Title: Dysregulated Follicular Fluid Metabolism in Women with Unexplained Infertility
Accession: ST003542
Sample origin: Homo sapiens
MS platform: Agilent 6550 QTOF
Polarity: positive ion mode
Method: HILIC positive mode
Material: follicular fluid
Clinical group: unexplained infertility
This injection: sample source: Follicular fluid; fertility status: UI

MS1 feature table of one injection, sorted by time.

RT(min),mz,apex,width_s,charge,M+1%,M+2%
11.89,325.047,2.4e3,49,-,-,-
11.89,349.157,1.5e3,368,-,-,-
11.89,380.253,1.2e3,329,-,-,-
11.89,267.170,1.1e3,31,-,-,-
11.89,578.327,1.1e3,88,-,-,-
11.89,210.110,1.1e3,83,-,-,-
11.89,474.971,9.4e2,39,-,-,-
11.97,172.151,1.8e3,411,-,-,-
11.97,420.194,1.2e3,114,-,-,-
11.97,477.281,1.2e3,58,-,-,-
11.97,273.122,9.6e2,38,-,-,-
12.04,277.091,4.8e3,309,-,-,-
12.04,242.101,3.3e3,22,-,-,-
12.04,256.119,3.2e3,363,-,-,-
12.04,103.954,2.1e3,123,-,-,-
12.04,480.279,1.9e3,79,-,-,-
12.04,172.131,1.9e3,26,-,-,-
12.04,522.266,1.6e3,47,-,-,-
12.04,319.164,1.3e3,70,-,-,-
12.04,258.107,1.3e3,17,-,-,-
12.04,127.022,1.2e3,43,-,-,-
12.12,291.087,1.8e3,74,-,-,-
12.12,201.120,1.3e3,114,-,-,-
12.12,446.241,1.1e3,57,-,-,-
12.12,389.183,1.0e3,29,-,-,-
12.12,402.128,9.4e2,38,-,-,-
12.18,172.095,4.1e3,35,-,-,-
12.18,129.993,2.1e3,355,-,-,-
12.27,114.064,3.7e3,38,-,-,-
12.32,211.068,8.5e3,23,-,-,-
12.32,143.000,4.0e3,343,-,-,-
12.32,202.082,3.2e3,18,-,-,-
12.32,196.059,1.3e3,31,-,-,-
12.32,570.902,1.1e3,141,-,-,-
12.32,293.186,1.0e3,93,-,-,-
12.41,234.906,1.3e3,112,-,-,-
12.41,408.230,1.1e3,70,-,-,-
12.41,105.952,1.1e3,44,-,-,-
12.47,172.058,3.1e3,53,-,-,-
12.47,146.080,1.5e3,32,-,-,-
12.47,190.089,1.5e3,17,-,-,-
12.47,567.306,1.1e3,26,-,-,-
12.47,475.181,1.1e3,40,-,-,-
12.47,120.049,1.1e3,47,-,-,-
12.47,104.069,1.0e3,31,-,-,-
12.47,490.789,9.5e2,35,-,-,-
12.55,331.108,8.7e3,17,-,-,-
12.55,273.106,4.1e3,17,-,-,-
12.55,130.086,3.7e3,74,-,-,-
12.55,189.085,2.9e3,21,-,-,-
12.55,226.069,2.5e3,56,-,-,-
12.55,304.148,2.4e3,44,-,-,-
12.55,201.042,2.2e3,343,-,-,-
12.55,484.113,1.7e3,53,-,-,-
12.55,493.270,1.4e3,40,-,-,-
12.55,208.060,1.3e3,21,-,-,-
12.55,118.064,1.3e3,23,-,-,-
12.61,206.115,4.4e3,56,-,-,-
12.61,452.839,1.5e3,200,-,-,-
12.61,101.106,1.4e3,351,-,-,-
12.61,331.145,1.3e3,61,-,-,-
12.61,206.066,1.1e3,30,-,-,-
12.61,481.278,1.1e3,105,-,-,-
12.70,341.188,1.9e3,491,-,-,-
12.70,261.056,1.6e3,335,-,-,-
12.70,210.133,1.3e3,208,-,-,-
12.70,327.051,9.5e2,76,-,-,-
12.76,229.116,3.0e3,49,-,-,-
12.76,200.054,2.2e3,35,-,-,-
12.76,526.302,1.0e3,96,-,-,-
12.85,184.072,4.2e3,53,-,-,-
12.85,178.024,2.0e3,451,-,-,-
12.85,171.075,1.3e3,58,-,-,-
12.85,389.180,1.1e3,61,-,-,-
12.85,136.929,1.1e3,35,-,-,-
12.85,404.844,1.0e3,21,-,-,-
12.90,231.078,1.2e3,56,-,-,-
13.00,528.160,7.6e3,32,1,35,-
13.00,550.142,5.0e3,32,1,35,-
13.00,251.099,2.3e3,35,-,-,-
13.00,260.120,2.2e3,18,-,-,-
13.00,340.153,2.0e3,519,-,-,-
13.00,152.046,1.9e3,32,-,-,-
13.00,412.254,1.3e3,197,-,-,-
13.00,312.197,1.2e3,103,-,-,-
13.00,213.067,1.1e3,35,-,-,-
13.05,232.116,1.2e3,18,-,-,-
13.05,345.163,1.1e3,53,-,-,-
13.05,389.149,1.1e3,53,-,-,-
13.05,137.068,1.1e3,35,-,-,-
13.14,270.099,2.9e3,440,-,-,-
13.14,418.076,2.4e3,48,-,-,-
13.14,147.048,2.3e3,272,-,-,-
13.14,290.119,1.7e3,141,-,-,-
13.14,538.304,1.4e3,346,-,-,-
13.14,470.247,1.3e3,114,-,-,-
13.14,344.130,1.2e3,79,-,-,-
13.14,475.184,1.1e3,48,-,-,-
13.20,451.221,5.7e3,392,1,30,-
13.20,247.108,5.4e3,560,-,-,-
